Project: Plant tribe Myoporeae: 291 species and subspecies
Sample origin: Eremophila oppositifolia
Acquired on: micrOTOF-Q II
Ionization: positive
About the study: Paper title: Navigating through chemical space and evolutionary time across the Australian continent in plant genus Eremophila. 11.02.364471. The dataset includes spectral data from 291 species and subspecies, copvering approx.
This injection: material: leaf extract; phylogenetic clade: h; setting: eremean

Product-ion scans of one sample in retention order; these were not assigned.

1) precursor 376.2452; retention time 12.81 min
125.066 (7) 147.103 (8) 209.131 (61) 210.119 (9) 218.131 (7) 274.182 (10) 275.171 (12) 292.204 (76) 293.187 (77) 294.174 (12) 302.187 (100) 303.187 (22) 358.250 (16)

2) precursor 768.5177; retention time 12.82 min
179.110 (5) 376.260 (100) 377.253 (27) 378.269 (5) 393.282 (75) 394.296 (12)

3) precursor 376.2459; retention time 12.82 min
57.068 (4) 172.150 (4) 208.145 (7) 209.131 (38) 218.125 (5) 218.163 (7) 275.174 (28) 292.202 (83) 293.189 (59) 294.189 (8) 302.184 (100) 303.191 (13) 358.251 (16) 359.251 (13)

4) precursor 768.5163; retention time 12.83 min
163.043 (4) 376.258 (100) 377.259 (28) 378.262 (4) 393.283 (71) 394.286 (17) 395.305 (5) 542.305 (2)

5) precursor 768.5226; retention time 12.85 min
376.260 (100) 376.435 (2) 377.264 (25) 378.275 (3) 393.284 (75) 394.280 (22) 395.277 (4)

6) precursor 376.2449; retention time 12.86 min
209.127 (52) 210.130 (7) 218.125 (13) 219.129 (5) 274.187 (7) 275.174 (20) 276.176 (5) 292.200 (68) 293.188 (68) 294.192 (8) 302.185 (100) 303.191 (20) 358.253 (17) 359.251 (5)

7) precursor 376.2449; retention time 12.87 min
125.068 (6) 208.143 (8) 209.130 (52) 210.124 (8) 218.131 (13) 219.108 (7) 275.172 (10) 292.201 (90) 293.187 (60) 294.190 (12) 302.185 (100) 303.191 (14) 358.257 (26) 359.246 (7)

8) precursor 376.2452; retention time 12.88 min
208.142 (7) 209.130 (32) 210.110 (6) 218.128 (4) 275.172 (10) 292.199 (58) 293.185 (73) 293.277 (6) 294.188 (15) 302.185 (100) 303.190 (16) 304.191 (5) 358.245 (14) 359.249 (8)

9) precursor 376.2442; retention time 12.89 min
208.146 (6) 209.128 (44) 210.124 (5) 218.124 (20) 219.123 (5) 275.173 (11) 292.200 (62) 293.187 (59) 294.186 (9) 294.226 (12) 302.186 (100) 303.183 (27) 358.247 (14) 359.248 (4)

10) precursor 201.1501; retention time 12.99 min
79.054 (52) 81.069 (34) 91.055 (99) 93.071 (40) 95.086 (42) 105.070 (88) 107.086 (51) 117.070 (61) 119.084 (70) 131.085 (94) 133.102 (31) 145.102 (100) 159.116 (40) 173.130 (31)

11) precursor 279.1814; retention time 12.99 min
81.067 (34) 91.055 (41) 93.069 (40) 95.085 (44) 105.069 (98) 107.085 (54) 117.070 (29) 119.085 (42) 121.103 (36) 131.084 (69) 133.100 (34) 145.102 (100) 159.116 (82) 201.166 (59)

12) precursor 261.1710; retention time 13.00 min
79.053 (34) 81.069 (55) 91.055 (53) 93.069 (59) 95.084 (41) 105.069 (69) 107.085 (79) 109.097 (32) 117.069 (32) 119.085 (62) 131.087 (66) 145.101 (100) 159.116 (56) 201.165 (69)

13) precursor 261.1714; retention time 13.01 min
79.055 (29) 81.070 (27) 91.053 (31) 93.070 (32) 95.087 (34) 105.069 (47) 107.086 (39) 117.069 (39) 119.085 (54) 131.085 (53) 133.104 (33) 145.102 (100) 159.118 (35) 201.163 (69)

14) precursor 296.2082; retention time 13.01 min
79.053 (24) 81.068 (28) 91.054 (31) 93.071 (45) 95.085 (40) 105.069 (41) 107.085 (38) 119.085 (38) 131.084 (53) 133.099 (27) 145.101 (100) 159.118 (46) 173.130 (20) 201.164 (61)

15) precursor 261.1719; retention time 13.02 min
79.053 (28) 81.069 (42) 91.054 (31) 93.070 (52) 95.084 (49) 105.069 (76) 107.085 (36) 117.071 (34) 119.085 (59) 121.102 (26) 131.085 (43) 145.101 (100) 159.117 (69) 201.162 (61)

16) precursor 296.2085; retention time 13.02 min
79.053 (23) 81.069 (35) 93.069 (46) 95.085 (50) 105.070 (64) 107.085 (50) 117.070 (29) 119.084 (42) 121.099 (22) 131.084 (46) 133.102 (36) 145.102 (100) 159.118 (61) 201.162 (71)

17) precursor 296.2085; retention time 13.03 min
79.055 (42) 81.069 (52) 91.056 (31) 93.069 (56) 95.087 (55) 105.069 (69) 107.085 (78) 119.086 (72) 121.100 (31) 131.084 (58) 133.099 (46) 145.102 (100) 159.117 (67) 201.164 (81)

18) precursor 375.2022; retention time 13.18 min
83.049 (68) 95.048 (100) 95.102 (23) 163.144 (28) 192.144 (32) 201.127 (74) 202.143 (22) 210.137 (21) 240.171 (26) 269.212 (27) 292.193 (35) 293.215 (39) 302.187 (34) 315.198 (33)

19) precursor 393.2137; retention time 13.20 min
95.050 (19) 119.087 (12) 133.101 (23) 173.144 (7) 175.150 (17) 191.143 (33) 193.159 (9) 201.125 (22) 209.154 (13) 219.137 (33) 220.138 (8) 297.169 (24) 376.261 (100) 377.271 (17)

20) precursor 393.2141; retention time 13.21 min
83.048 (11) 95.051 (46) 119.087 (14) 121.108 (13) 133.099 (36) 173.131 (11) 175.149 (16) 191.143 (52) 201.131 (39) 219.139 (35) 237.137 (15) 297.172 (40) 376.256 (100) 377.260 (15)

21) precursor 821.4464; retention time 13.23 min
113.095 (31) 175.150 (13) 201.126 (12) 297.174 (51) 298.181 (11) 309.169 (19) 315.193 (26) 333.204 (25) 357.206 (14) 375.216 (100) 376.223 (28) 393.220 (54) 394.240 (10) 411.232 (14)

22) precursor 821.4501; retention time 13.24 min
113.097 (24) 297.173 (63) 305.213 (10) 309.169 (34) 315.193 (24) 316.200 (12) 323.180 (11) 333.204 (26) 357.208 (16) 375.215 (100) 376.216 (21) 393.224 (47) 394.228 (11) 411.234 (9)

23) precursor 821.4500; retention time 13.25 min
113.096 (29) 175.150 (10) 201.121 (14) 297.173 (50) 298.178 (10) 309.168 (24) 315.193 (21) 333.199 (24) 334.205 (9) 357.198 (26) 375.213 (100) 376.218 (29) 393.233 (40) 394.231 (13)

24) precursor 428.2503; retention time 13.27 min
95.049 (80) 113.094 (65) 133.098 (24) 175.146 (46) 191.141 (70) 201.128 (100) 203.142 (21) 219.138 (44) 237.147 (37) 255.151 (26) 269.189 (25) 297.178 (57) 315.195 (40) 375.210 (51)

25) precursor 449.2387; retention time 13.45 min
95.082 (9) 107.081 (6) 119.052 (8) 121.099 (6) 147.043 (36) 148.044 (8) 153.088 (5) 163.050 (11) 165.057 (34) 166.067 (5) 231.178 (15) 249.183 (100) 250.191 (17) 267.190 (6)

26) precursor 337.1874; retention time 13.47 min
81.069 (27) 91.054 (21) 93.069 (44) 95.087 (28) 105.071 (47) 119.085 (37) 131.085 (23) 143.086 (62) 144.092 (25) 145.101 (25) 157.101 (100) 159.118 (35) 199.147 (95) 217.159 (23)

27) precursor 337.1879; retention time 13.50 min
81.069 (29) 93.069 (31) 95.085 (26) 105.070 (54) 107.085 (28) 119.084 (48) 131.085 (36) 143.085 (75) 145.101 (33) 157.102 (91) 159.117 (32) 171.117 (22) 199.147 (100) 217.158 (22)

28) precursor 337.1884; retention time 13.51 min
81.070 (29) 93.070 (28) 95.085 (36) 105.069 (51) 107.085 (25) 119.085 (32) 131.086 (29) 133.102 (23) 143.086 (64) 145.100 (34) 157.100 (95) 159.117 (32) 171.115 (26) 199.148 (100)

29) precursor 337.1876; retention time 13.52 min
81.070 (28) 91.054 (22) 93.070 (31) 95.086 (26) 105.070 (50) 107.086 (33) 119.086 (33) 131.084 (33) 143.085 (79) 145.100 (31) 157.101 (93) 159.118 (30) 171.115 (31) 199.148 (100)

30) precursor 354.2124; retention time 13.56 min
81.071 (21) 93.071 (21) 95.086 (20) 105.071 (38) 107.085 (25) 119.084 (20) 131.084 (34) 133.098 (19) 143.085 (66) 145.101 (21) 147.113 (21) 157.099 (76) 159.115 (25) 199.145 (100)

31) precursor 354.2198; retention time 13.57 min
81.071 (20) 93.070 (19) 105.070 (41) 107.087 (19) 119.085 (25) 121.101 (16) 131.085 (35) 133.101 (16) 143.085 (68) 145.103 (18) 157.101 (90) 159.117 (24) 171.114 (37) 199.149 (100)

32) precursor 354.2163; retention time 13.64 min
81.069 (44) 91.055 (30) 93.069 (47) 95.084 (34) 105.070 (79) 107.085 (29) 119.084 (47) 129.071 (30) 131.083 (59) 143.085 (65) 145.100 (35) 157.099 (79) 171.116 (37) 199.149 (100)

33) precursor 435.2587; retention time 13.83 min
69.070 (10) 83.084 (14) 97.104 (17) 109.102 (13) 111.117 (23) 121.099 (14) 135.115 (12) 147.042 (100) 148.047 (13) 165.054 (68) 166.055 (11) 217.193 (30) 235.204 (27) 253.222 (14)

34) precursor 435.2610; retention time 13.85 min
69.069 (9) 83.085 (19) 95.086 (12) 97.100 (22) 109.101 (11) 111.118 (10) 135.117 (10) 139.111 (9) 147.044 (100) 148.046 (12) 165.054 (69) 217.197 (20) 235.208 (24) 253.216 (20)

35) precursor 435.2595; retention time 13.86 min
69.068 (10) 81.072 (11) 83.083 (16) 97.101 (28) 111.117 (11) 135.119 (10) 147.042 (100) 147.116 (10) 148.045 (11) 153.126 (11) 165.054 (84) 217.197 (23) 235.203 (24) 253.216 (20)

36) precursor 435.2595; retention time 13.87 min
83.085 (15) 97.100 (26) 111.116 (16) 133.103 (11) 135.115 (15) 139.109 (11) 147.043 (100) 148.048 (14) 161.132 (12) 165.054 (66) 166.056 (15) 217.196 (26) 235.205 (23) 253.216 (25)

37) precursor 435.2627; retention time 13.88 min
69.070 (11) 83.083 (14) 97.101 (20) 111.117 (20) 135.114 (16) 137.136 (11) 147.043 (100) 148.047 (15) 153.125 (11) 165.053 (90) 165.132 (11) 217.198 (24) 235.205 (29) 253.215 (24)

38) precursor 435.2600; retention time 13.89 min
69.068 (14) 97.101 (35) 109.102 (15) 111.114 (16) 125.131 (10) 135.116 (15) 139.109 (10) 147.044 (100) 165.053 (63) 165.122 (18) 166.057 (17) 217.193 (33) 235.206 (22) 253.217 (27)

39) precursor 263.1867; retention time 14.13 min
67.052 (17) 81.070 (42) 91.055 (60) 93.070 (39) 95.085 (77) 105.069 (58) 107.085 (33) 109.100 (30) 119.085 (30) 121.099 (76) 133.100 (53) 147.116 (100) 161.133 (13) 203.180 (44)

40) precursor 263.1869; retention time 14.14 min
81.070 (39) 91.054 (68) 93.069 (32) 95.086 (100) 105.069 (56) 107.085 (42) 109.100 (35) 119.085 (31) 121.101 (73) 133.101 (48) 135.117 (17) 147.115 (94) 161.131 (26) 203.178 (41)

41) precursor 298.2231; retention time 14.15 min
81.068 (10) 91.053 (21) 95.084 (38) 105.069 (27) 107.086 (16) 109.102 (20) 119.084 (15) 121.100 (28) 133.100 (25) 147.115 (52) 148.121 (13) 161.129 (12) 203.177 (100) 204.186 (13)

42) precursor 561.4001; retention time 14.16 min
81.070 (1) 95.087 (1) 105.068 (2) 109.098 (1) 121.101 (5) 133.100 (3) 147.118 (5) 161.134 (3) 203.179 (100) 204.182 (19) 221.185 (2) 263.200 (47) 264.201 (7) 265.203 (1)

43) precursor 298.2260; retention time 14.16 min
81.067 (11) 91.053 (33) 93.068 (10) 95.085 (48) 105.070 (27) 107.086 (16) 109.101 (17) 119.088 (13) 121.100 (48) 133.101 (35) 147.116 (73) 161.134 (10) 203.178 (100) 204.184 (16)

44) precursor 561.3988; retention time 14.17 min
95.085 (2) 107.083 (2) 121.100 (4) 133.102 (2) 147.116 (6) 161.130 (5) 175.143 (1) 203.179 (100) 204.181 (18) 205.185 (1) 263.200 (45) 264.204 (8)

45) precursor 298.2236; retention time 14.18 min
81.070 (13) 91.053 (27) 95.086 (50) 105.070 (17) 107.084 (17) 109.101 (25) 119.086 (18) 121.101 (45) 133.100 (38) 147.116 (78) 148.118 (11) 161.132 (14) 203.179 (100) 204.184 (11)

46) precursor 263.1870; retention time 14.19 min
79.053 (17) 81.069 (32) 91.054 (61) 93.069 (37) 95.085 (85) 105.070 (56) 107.085 (35) 109.101 (34) 119.085 (29) 121.101 (61) 133.100 (55) 147.116 (100) 161.133 (20) 203.179 (40)

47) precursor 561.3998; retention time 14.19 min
95.084 (2) 109.100 (2) 121.100 (3) 133.100 (3) 147.115 (6) 161.132 (2) 203.178 (100) 204.182 (15) 263.199 (44) 264.203 (8)

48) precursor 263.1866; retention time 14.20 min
79.054 (16) 81.069 (31) 91.054 (60) 93.069 (32) 95.085 (84) 105.069 (58) 107.085 (29) 109.101 (34) 119.085 (32) 121.101 (64) 133.100 (49) 147.116 (100) 161.131 (18) 203.178 (42)

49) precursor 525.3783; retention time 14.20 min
81.068 (4) 83.083 (5) 95.082 (5) 119.082 (4) 121.100 (11) 133.104 (9) 147.116 (23) 148.137 (4) 203.180 (100) 204.182 (11) 263.201 (6) 264.200 (5)

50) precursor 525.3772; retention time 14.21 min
83.087 (5) 95.086 (15) 107.085 (6) 109.098 (9) 121.102 (12) 122.119 (5) 133.105 (8) 134.101 (5) 147.116 (20) 161.141 (6) 175.153 (6) 203.179 (100) 204.178 (21) 263.198 (7)

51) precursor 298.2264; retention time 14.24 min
81.069 (10) 91.055 (17) 95.084 (44) 105.069 (28) 109.100 (13) 119.083 (18) 121.101 (34) 133.101 (32) 147.116 (59) 148.121 (9) 161.132 (14) 175.145 (9) 203.178 (100) 204.185 (23)

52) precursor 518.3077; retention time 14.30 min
104.108 (47) 105.113 (8) 184.072 (100) 185.075 (8) 258.103 (5) 500.305 (9)

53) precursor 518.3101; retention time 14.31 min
104.108 (61) 184.074 (100) 185.072 (9) 185.103 (5) 355.179 (5)

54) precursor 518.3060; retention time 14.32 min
60.083 (4) 86.095 (7) 104.106 (83) 105.109 (8) 184.074 (100) 185.071 (7) 335.251 (5) 500.310 (7)

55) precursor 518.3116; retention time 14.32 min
86.099 (7) 104.106 (100) 105.109 (7) 125.004 (6) 129.079 (5) 184.073 (96) 185.081 (10) 481.334 (5) 500.313 (9)

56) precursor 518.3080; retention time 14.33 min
86.093 (8) 104.107 (63) 105.111 (3) 166.062 (4) 184.073 (100) 185.085 (7) 258.112 (4) 399.101 (4) 500.293 (6) 500.325 (7) 501.331 (4)

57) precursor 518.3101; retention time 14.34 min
86.095 (10) 104.106 (69) 105.111 (4) 184.072 (100) 185.076 (7) 258.112 (4) 500.326 (5) 501.316 (6) 501.370 (7)

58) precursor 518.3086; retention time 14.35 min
86.095 (5) 93.065 (4) 104.106 (80) 105.109 (5) 109.099 (3) 124.997 (5) 184.072 (100) 184.170 (3) 185.074 (9) 500.307 (7)

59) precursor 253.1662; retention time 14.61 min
65.036 (11) 69.070 (9) 77.038 (33) 79.054 (11) 81.069 (11) 91.054 (100) 93.033 (23) 93.070 (45) 95.050 (10) 105.068 (20) 109.063 (11) 119.047 (22) 119.084 (13) 137.061 (17)

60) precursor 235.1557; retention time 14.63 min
67.056 (15) 77.039 (37) 79.053 (24) 81.068 (12) 91.054 (100) 92.060 (11) 93.034 (21) 93.071 (36) 95.050 (11) 105.067 (29) 109.064 (10) 119.085 (16) 133.063 (11) 137.062 (15)

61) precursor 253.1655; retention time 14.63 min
65.038 (9) 67.054 (11) 77.038 (32) 79.052 (17) 81.069 (14) 91.054 (100) 93.033 (22) 93.070 (45) 95.050 (10) 105.069 (15) 109.063 (14) 119.049 (13) 119.084 (7) 137.058 (14)

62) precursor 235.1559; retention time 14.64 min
67.053 (15) 77.037 (27) 79.054 (11) 81.068 (16) 91.054 (100) 93.034 (21) 93.070 (38) 105.071 (21) 107.049 (17) 119.049 (12) 119.085 (31) 133.064 (10) 133.100 (11) 137.060 (12)

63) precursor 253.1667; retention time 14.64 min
67.054 (10) 77.038 (27) 79.054 (14) 81.069 (14) 91.054 (100) 92.060 (8) 93.033 (20) 93.070 (43) 95.049 (14) 105.070 (15) 107.049 (9) 109.064 (10) 119.048 (12) 137.060 (16)

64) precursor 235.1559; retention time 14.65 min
67.053 (12) 77.037 (43) 79.055 (13) 81.069 (12) 91.054 (100) 92.059 (9) 93.032 (22) 93.070 (41) 105.068 (25) 107.048 (10) 109.066 (16) 119.085 (17) 133.103 (9) 137.059 (16)

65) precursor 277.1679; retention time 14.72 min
67.054 (26) 79.054 (77) 81.070 (53) 91.053 (59) 93.069 (100) 95.084 (56) 105.070 (68) 107.085 (53) 119.083 (60) 131.085 (36) 133.100 (28) 143.085 (52) 157.101 (50) 199.149 (41)

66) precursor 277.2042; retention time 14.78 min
79.053 (61) 81.070 (69) 91.055 (35) 93.069 (100) 95.085 (60) 105.069 (69) 107.086 (39) 119.086 (43) 121.100 (41) 131.085 (24) 133.101 (35) 143.082 (31) 157.100 (56) 199.146 (61)

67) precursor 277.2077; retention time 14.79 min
79.053 (54) 81.070 (45) 91.054 (41) 93.069 (100) 95.086 (47) 105.071 (29) 107.085 (52) 119.085 (31) 121.101 (27) 131.085 (29) 133.100 (35) 143.086 (35) 157.101 (38) 199.150 (34)

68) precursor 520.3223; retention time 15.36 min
104.106 (48) 137.124 (4) 163.107 (4) 184.072 (100) 185.073 (6) 337.327 (4) 502.339 (5) 503.342 (5)

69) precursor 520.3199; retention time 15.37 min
83.088 (6) 86.098 (7) 104.106 (63) 166.056 (6) 184.073 (100) 185.075 (9) 258.106 (9) 267.100 (5) 502.333 (6)

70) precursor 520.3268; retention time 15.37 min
86.097 (6) 104.107 (54) 105.108 (5) 133.107 (4) 163.147 (4) 181.038 (3) 184.073 (100) 185.079 (6) 502.325 (11) 502.442 (4) 520.333 (31)

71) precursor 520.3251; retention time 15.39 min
60.085 (4) 86.095 (5) 104.106 (100) 105.108 (5) 147.115 (5) 184.072 (96) 185.076 (9) 502.312 (8)

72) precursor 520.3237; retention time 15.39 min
86.099 (5) 104.106 (81) 105.106 (3) 184.073 (100) 185.070 (9) 258.104 (4) 502.331 (10)

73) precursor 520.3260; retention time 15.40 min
86.094 (8) 104.106 (90) 105.113 (4) 184.074 (100) 185.072 (8) 337.281 (6) 502.320 (7)

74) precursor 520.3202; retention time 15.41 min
86.095 (8) 104.107 (73) 125.001 (4) 184.072 (100) 185.083 (5) 258.102 (5) 314.135 (4) 502.341 (6)

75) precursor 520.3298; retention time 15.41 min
86.097 (10) 104.107 (69) 105.111 (6) 160.108 (3) 184.073 (100) 185.070 (4) 337.281 (5) 502.318 (4) 503.344 (3)

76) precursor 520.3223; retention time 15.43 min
86.096 (7) 104.106 (85) 106.108 (4) 184.073 (100) 185.082 (10) 234.197 (4) 258.124 (4) 502.317 (8) 503.336 (5) 504.316 (4)

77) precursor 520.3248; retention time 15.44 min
86.094 (4) 104.105 (74) 184.073 (100) 185.081 (7) 258.113 (3) 502.327 (3) 503.344 (5)

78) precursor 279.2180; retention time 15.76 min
67.054 (74) 79.054 (11) 81.070 (100) 82.071 (16) 91.053 (18) 93.070 (19) 95.086 (64) 107.081 (11) 109.100 (21) 110.099 (8) 121.103 (13) 135.116 (12) 137.132 (9) 145.108 (10)

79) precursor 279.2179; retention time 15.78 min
67.054 (72) 69.065 (5) 79.054 (10) 81.069 (100) 82.073 (7) 93.068 (11) 95.085 (90) 96.089 (8) 107.095 (10) 109.099 (21) 123.117 (9) 131.089 (6) 137.071 (6) 145.111 (8)

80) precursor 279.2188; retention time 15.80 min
67.054 (73) 69.067 (7) 79.053 (16) 81.069 (100) 82.070 (6) 93.067 (13) 95.084 (63) 96.086 (6) 107.087 (9) 109.104 (22) 110.104 (7) 117.069 (5) 121.099 (9) 123.116 (11)

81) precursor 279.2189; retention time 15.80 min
67.053 (100) 68.058 (8) 79.052 (8) 81.069 (95) 93.070 (15) 95.086 (89) 96.092 (9) 105.072 (10) 107.092 (14) 109.103 (22) 121.098 (7) 123.118 (9) 131.084 (7) 137.127 (8)

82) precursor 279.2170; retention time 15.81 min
67.054 (100) 79.054 (16) 81.070 (99) 82.085 (8) 83.083 (8) 91.054 (8) 93.074 (10) 95.085 (84) 107.086 (11) 109.099 (38) 119.084 (7) 121.103 (11) 123.118 (7) 131.073 (7)

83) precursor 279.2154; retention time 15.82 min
67.054 (100) 69.067 (9) 79.054 (19) 81.070 (67) 82.073 (11) 93.071 (9) 95.086 (69) 107.084 (8) 109.102 (13) 117.081 (7) 121.099 (12) 123.117 (8) 131.084 (7) 135.078 (6)

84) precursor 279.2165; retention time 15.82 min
65.040 (7) 67.055 (55) 68.057 (7) 69.069 (10) 79.053 (10) 81.069 (100) 91.052 (7) 93.071 (12) 95.085 (78) 107.085 (6) 109.102 (20) 111.084 (7) 123.118 (8) 135.113 (10)

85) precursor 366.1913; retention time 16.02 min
93.073 (77) 95.090 (56) 117.081 (45) 119.093 (75) 131.083 (77) 133.123 (41) 143.082 (72) 146.121 (45) 157.103 (85) 159.115 (69) 161.123 (40) 199.147 (100) 281.133 (40) 310.171 (40)

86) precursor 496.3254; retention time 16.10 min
86.098 (8) 104.107 (76) 105.110 (6) 184.073 (100) 185.080 (9)

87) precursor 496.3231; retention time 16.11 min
86.096 (3) 104.107 (61) 184.072 (100) 185.073 (3) 258.108 (7) 303.163 (3) 478.324 (4)

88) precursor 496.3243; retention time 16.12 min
104.107 (53) 105.113 (4) 125.006 (3) 184.072 (100) 185.078 (3) 186.077 (3) 258.111 (3) 313.284 (3) 437.304 (3) 478.324 (9) 479.394 (3)

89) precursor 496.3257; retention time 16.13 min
86.094 (2) 104.106 (66) 105.110 (3) 124.997 (2) 184.073 (100) 185.075 (3) 185.105 (3) 293.200 (2) 313.265 (5) 478.317 (6) 478.385 (4) 479.334 (3)

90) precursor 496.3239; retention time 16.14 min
86.101 (3) 104.107 (73) 105.106 (6) 124.997 (3) 141.082 (3) 184.073 (100) 185.074 (6) 209.132 (3) 258.106 (6) 391.348 (2) 478.321 (7) 479.340 (3)

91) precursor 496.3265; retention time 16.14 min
86.096 (4) 104.106 (64) 105.112 (2) 166.065 (2) 184.074 (100) 185.074 (6) 258.114 (4) 313.277 (3) 314.265 (3) 478.341 (6) 480.344 (2)
